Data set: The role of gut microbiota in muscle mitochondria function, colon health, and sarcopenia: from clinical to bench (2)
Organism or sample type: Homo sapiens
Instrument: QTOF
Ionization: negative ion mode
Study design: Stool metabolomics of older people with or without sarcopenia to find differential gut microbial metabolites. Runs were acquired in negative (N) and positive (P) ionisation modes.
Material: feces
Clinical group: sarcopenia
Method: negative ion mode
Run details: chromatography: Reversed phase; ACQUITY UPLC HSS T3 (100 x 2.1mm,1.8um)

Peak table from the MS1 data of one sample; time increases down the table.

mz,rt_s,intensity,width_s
243.171,180,1.3e3,3
203.832,180,4.1e2,5
399.188,180,3.9e2,2
184.884,180,3.9e2,12
181.839,180,3.3e2,2
514.891,180,3.3e2,10
172.991,181,7.9e2,6
383.097,181,1.4e3,3
267.087,181,8.7e2,3
130.088,181,4.8e2,2
299.863,182,5.8e2,2
297.865,182,4.8e2,2
268.059,182,1.3e3,3
303.031,182,9.1e2,3
241.041,182,7.1e2,3
347.918,182,6.7e2,3
82.072,182,5.9e2,2
265.086,182,5.4e2,2
186.856,182,3.9e2,5
344.182,183,6.5e2,4
165.056,183,5.4e2,8
347.114,183,3.6e2,2
97.960,183,3.3e2,4
365.139,183,1.1e3,2
281.067,183,5.2e2,3
486.256,183,3.7e2,3
259.119,183,2.6e2,2
321.910,183,2.6e2,4
91.056,184,7.8e2,3
224.941,184,6.2e2,4
223.061,184,6.2e2,4
281.993,184,5.7e2,3
633.201,184,4.0e2,4
283.119,184,4.0e2,3
134.038,184,1.0e3,3
309.909,184,8.7e2,4
178.051,184,6.6e2,3
303.918,184,6.4e2,3
217.026,184,6.4e2,3
385.090,184,6.3e2,2
220.023,184,5.9e2,2
119.051,184,5.7e2,6
307.086,184,5.6e2,3
109.066,184,5.5e2,4
266.028,184,5.5e2,3
279.019,184,4.5e2,2
255.124,184,4.2e2,3
254.994,184,4.2e2,2
215.093,184,3.1e2,3
983.990,184,2.8e2,13
243.124,185,1.4e3,4
203.033,185,1.0e3,3
303.899,185,9.9e2,14
312.088,185,8.6e2,4
122.036,185,6.3e2,5
301.000,185,5.4e2,3
332.934,185,4.1e2,3
342.889,185,3.8e2,3
225.948,185,3.8e2,2
360.108,185,9.6e2,3
177.019,185,6.2e2,14
358.093,185,6.0e2,3
314.102,185,5.0e2,3
593.147,185,4.9e2,2
209.046,186,9.4e2,4
85.066,186,5.1e2,6
129.056,186,4.2e2,10
113.989,186,2.6e2,5
106.043,187,9.2e2,4
108.022,187,3.5e2,4
166.833,187,3.2e2,12
315.876,187,1.2e3,3
270.989,187,6.5e2,2
233.043,187,6.4e2,3
236.018,187,5.3e2,2
208.998,187,4.6e2,2
105.035,187,4.0e2,2
309.028,187,3.8e2,2
255.936,188,1.3e3,3
427.951,188,5.4e2,2
293.915,188,5.1e2,2
371.892,188,4.2e2,2
257.932,188,7.1e2,2
175.098,188,4.1e2,2
359.116,189,4.4e2,2
170.884,189,5.4e2,32
168.887,189,5.4e2,32
111.082,189,5.4e2,2
383.098,190,1.2e3,3
267.087,190,5.8e2,3
97.961,190,3.2e2,8
232.975,190,3.2e2,5
210.900,190,2.9e2,4
375.129,190,4.9e2,2
255.088,190,4.4e2,2
269.914,190,3.4e2,9
243.898,191,5.3e2,6
347.077,191,4.3e2,3
178.050,191,3.4e2,2
381.154,191,1.5e3,3
143.071,191,1.3e3,48
479.119,191,4.3e2,4
291.988,192,3.7e2,7
254.948,192,2.7e2,7
179.841,192,8.8e2,6
596.303,192,7.6e2,2
145.862,192,3.2e2,6
184.884,192,3.0e2,7
220.061,192,2.7e2,2
347.113,193,1.1e3,3
345.097,193,1.0e3,4
367.212,193,8.2e2,2
217.849,193,3.6e2,2
181.839,193,3.3e2,6
185.082,193,2.9e2,3
165.056,194,5.7e2,4
359.101,194,4.9e2,3
197.118,194,4.7e2,3
266.994,194,3.7e2,2
231.069,195,1.2e3,3
415.932,195,1.0e3,3
571.346,195,1.0e3,2
575.248,195,7.9e2,2
370.147,195,7.7e2,2
343.129,195,7.1e2,3
367.172,195,6.5e2,2
350.052,195,5.8e2,3
428.076,195,5.2e2,2
323.033,195,4.7e2,3
215.093,195,4.4e2,8
450.006,195,1.3e3,3
405.120,195,9.0e2,3
327.046,195,7.2e2,4
453.907,195,5.7e2,3
419.061,195,4.8e2,15
387.038,195,4.3e2,2
437.239,195,4.0e2,4
333.134,196,5.3e2,3
305.069,196,1.4e3,3
167.035,196,5.2e2,3
577.134,196,5.1e2,5
357.214,196,4.5e2,3
119.037,196,3.2e2,5
319.082,197,1.4e3,3
351.994,197,5.6e2,2
330.203,197,7.8e2,3
192.958,198,8.0e2,21
381.191,198,5.6e2,3
443.151,198,3.4e2,4
181.938,198,2.6e2,3
217.108,199,1.2e3,3
201.889,199,6.4e2,17
187.098,199,3.1e2,3
269.103,199,8.8e2,3
222.952,199,7.3e2,34
187.861,199,5.2e2,30
243.898,200,5.4e2,22
203.886,200,4.7e2,22
1036.991,200,2.8e2,3
345.098,200,8.8e2,3
347.113,200,6.8e2,4
291.087,200,6.1e2,3
369.904,200,5.1e2,2
165.913,200,4.8e2,48
281.139,200,4.1e2,2
189.858,200,3.4e2,8
300.192,200,3.2e2,3
393.893,200,2.7e2,3
307.085,201,1.2e3,3
367.907,201,5.8e2,3
503.250,201,4.5e2,2
981.016,201,3.9e2,24
127.871,201,6.4e2,22
301.165,201,5.8e2,3
85.066,201,5.2e2,8
159.066,201,5.2e2,2
181.050,201,4.0e2,4
254.949,201,3.5e2,8
185.875,201,3.2e2,5
223.846,202,7.6e2,15
279.233,202,6.7e2,48
391.136,202,3.7e2,2
232.975,202,2.8e2,6
206.082,202,9.5e2,3
257.129,202,7.8e2,3
357.214,202,4.3e2,3
277.155,203,1.0e3,4
203.129,203,7.5e2,4
583.238,203,5.2e2,3
199.098,204,4.9e2,62
185.082,204,2.9e2,8
201.113,204,8.9e2,6
299.149,204,5.8e2,2
194.956,204,3.1e2,7
166.833,204,2.8e2,7
585.323,205,6.2e2,2
173.082,205,3.8e2,10
220.846,205,3.5e2,20
514.892,205,3.2e2,12
577.133,205,3.9e2,12
